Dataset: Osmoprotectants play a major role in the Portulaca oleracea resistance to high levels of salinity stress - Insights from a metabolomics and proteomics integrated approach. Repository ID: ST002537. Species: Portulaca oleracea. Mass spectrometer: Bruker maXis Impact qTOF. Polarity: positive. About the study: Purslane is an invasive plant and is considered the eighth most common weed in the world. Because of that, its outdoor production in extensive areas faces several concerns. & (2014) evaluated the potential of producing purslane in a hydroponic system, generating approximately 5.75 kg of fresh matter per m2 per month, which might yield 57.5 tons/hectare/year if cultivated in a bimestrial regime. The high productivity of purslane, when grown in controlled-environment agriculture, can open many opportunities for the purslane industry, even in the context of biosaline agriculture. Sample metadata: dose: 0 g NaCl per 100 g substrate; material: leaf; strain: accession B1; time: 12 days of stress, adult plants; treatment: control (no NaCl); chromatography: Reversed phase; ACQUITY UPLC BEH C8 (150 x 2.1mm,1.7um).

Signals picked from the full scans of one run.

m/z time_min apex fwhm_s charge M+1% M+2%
748.615 6.50 2.6e3 12 - - -
766.629 6.50 1.8e3 10 - - -
804.583 6.51 3.4e3 9 - - -
749.623 6.53 5.3e3 11 - - -
638.573 6.59 1.8e3 23 - - -
288.922 6.60 3.6e3 624 - - -
643.528 6.64 2.5e3 14 - - -
539.460 6.65 2.9e3 11 - - -
659.502 6.65 2.4e3 22 - - -
483.493 6.66 2.2e3 12 - - -
660.503 6.66 1.8e3 17 1 40 -
523.486 6.67 2.4e3 7 1 51 -
893.541 6.74 1.8e3 9 - - -
427.394 6.74 6.7e3 11 1 45 -
284.957 6.86 2.4e3 106 - - -
471.796 6.88 6.0e3 2 - - -
489.807 6.88 5.2e3 2 - - -
513.845 6.88 2.0e3 2 - - -
453.785 6.89 2.4e3 3 - - -
297.879 7.50 2.0e3 3 - - -
489.808 7.50 1.8e3 5 - - -
397.405 7.53 1.9e3 12 - - -
414.432 7.56 2.2e3 12 - - -
419.387 7.58 4.0e3 12 - - -
337.384 7.58 2.9e3 12 - - -
661.518 7.67 2.1e3 7 - - -
310.913 8.03 1.8e3 89 - - -
870.697 8.32 2.1e3 19 1 64 -
798.641 8.47 2.0e3 41 - - -
819.571 8.51 2.5e3 38 - - -
433.402 8.52 1.9e3 14 - - -
471.796 8.57 2.1e3 2 - - -
489.808 8.57 2.1e3 3 - - -
805.584 8.85 2.3e3 52 - - -
586.593 9.06 3.0e3 13 1 45 -
551.556 9.07 2.4e3 14 1 54 -
592.552 9.07 1.8e3 13 - - -
607.523 9.07 5.1e3 14 1 50 -
568.583 9.09 2.2e3 12 - - -
591.549 9.10 3.5e3 13 - - -
804.579 9.14 4.9e3 42 - - -
787.601 9.15 5.8e3 43 - - -
748.613 9.16 3.6e3 37 - - -
789.609 9.17 2.0e3 9 - - -
747.609 9.18 5.4e3 33 - - -
749.618 9.20 2.1e3 22 - - -
803.576 9.28 8.2e3 41 - - -
783.649 9.28 6.1e3 25 1 34 11
788.604 9.28 4.2e3 39 - - -
782.646 9.32 8.9e3 27 - - -
872.712 9.47 2.7e3 17 - - -
463.392 9.53 2.3e3 10 1 40 -
442.463 9.54 8.0e3 15 1 36 10
425.437 9.54 4.2e3 15 1 44 -
365.416 9.55 6.0e3 12 1 30 -
447.419 9.56 8.3e3 11 1 30 -
471.795 9.59 2.2e3 3 - - -
489.808 9.59 1.9e3 3 - - -
501.466 9.61 3.8e3 14 1 35 -
517.440 9.62 3.1e3 14 1 41 -
692.636 9.65 4.9e3 58 - - -
714.569 9.71 4.7e3 73 - - -
885.555 9.77 2.0e3 16 1 66 -
397.384 9.79 4.2e3 65 - - -
698.595 9.81 2.7e3 46 - - -
715.570 9.81 2.4e3 69 - - -
693.640 9.87 3.0e3 63 - - -
713.566 9.89 9.5e3 66 - - -
398.388 10.01 2.0e3 51 - - -
697.592 10.02 4.5e3 74 - - -
489.808 10.20 2.2e3 6 - - -
471.796 10.20 2.1e3 7 - - -
837.660 10.97 2.3e3 14 1 70 -
471.796 11.09 3.2e3 2 - - -
489.809 11.09 3.0e3 2 - - -
409.384 11.14 2.2e3 39 - - -
393.298 11.15 1.7e3 31 - - -
727.581 11.22 2.0e3 46 - - -
545.471 11.60 5.6e3 14 1 39 -
529.497 11.64 5.3e3 14 1 46 -
448.352 11.66 2.1e3 16 - - -
470.495 11.82 2.9e3 13 - - -
871.576 12.12 6.9e4 16 1 61 21
787.582 12.20 1.8e3 17 - - -
895.681 12.50 2.6e3 15 - - -
864.635 12.53 2.2e3 14 - - -
890.726 12.54 6.8e3 14 1 65 36
896.683 12.55 1.9e3 14 - - -
865.638 12.56 1.8e3 14 - - -
911.656 12.58 4.5e3 15 1 68 -
536.440 12.64 2.8e3 19 1 52 -
788.589 13.02 3.5e3 13 - - -
791.600 13.02 2.2e3 12 1 41 -
768.667 13.04 5.0e3 14 1 59 28
774.625 13.04 1.8e3 14 - - -
789.596 13.04 8.0e3 13 1 73 -
773.621 13.06 3.2e3 13 - - -
772.614 13.07 2.1e3 13 - - -
980.809 13.09 2.5e3 32 - - -
750.632 13.09 2.3e3 14 - - -
